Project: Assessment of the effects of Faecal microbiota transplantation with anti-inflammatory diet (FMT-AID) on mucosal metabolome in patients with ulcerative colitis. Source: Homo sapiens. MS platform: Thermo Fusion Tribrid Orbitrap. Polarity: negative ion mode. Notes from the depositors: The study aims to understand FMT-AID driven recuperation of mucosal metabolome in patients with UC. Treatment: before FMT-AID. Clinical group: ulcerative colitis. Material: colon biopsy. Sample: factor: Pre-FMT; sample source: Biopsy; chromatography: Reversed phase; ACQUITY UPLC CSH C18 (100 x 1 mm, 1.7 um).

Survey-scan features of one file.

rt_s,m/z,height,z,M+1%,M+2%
698,379.216,8.9e3,-,-,-
698,277.165,8.7e3,-,-,-
698,886.555,8.4e3,-,-,-
698,452.287,7.3e3,-,-,-
698,774.530,6.9e3,-,-,-
699,584.526,1.1e5,1,39,-
699,599.321,1.0e5,-,-,-
699,509.288,8.8e4,-,-,-
699,525.303,6.3e4,-,-,-
699,370.296,5.7e4,-,-,-
699,592.257,5.4e4,-,-,-
699,580.362,4.1e4,-,-,-
699,562.224,4.1e4,1,36,-
699,409.236,2.6e4,-,-,-
699,598.274,2.0e4,-,-,-
699,741.528,1.6e4,-,-,-
699,608.526,1.4e4,-,-,-
699,467.278,1.3e4,-,-,-
699,596.526,1.3e4,-,-,-
699,636.350,1.2e4,-,-,-
701,571.289,5.0e4,-,-,-
701,666.441,3.9e4,1,42,-
701,574.497,2.5e4,-,-,-
701,353.143,2.3e4,-,-,-
701,392.208,2.0e4,-,-,-
701,601.516,1.7e4,-,-,-
701,321.211,1.0e4,-,-,-
701,550.315,8.8e3,-,-,-
701,354.219,8.7e3,-,-,-
703,492.310,5.7e4,1,28,-
703,548.298,4.2e4,-,-,-
703,570.466,3.4e4,1,42,32
703,302.634,3.0e4,-,-,-
703,382.145,2.8e4,-,-,-
703,440.151,2.2e4,-,-,-
703,337.206,2.2e4,-,-,-
703,751.533,2.1e4,-,-,-
703,253.217,1.9e4,-,-,-
703,597.485,1.9e4,-,-,-
703,885.551,1.7e4,-,-,-
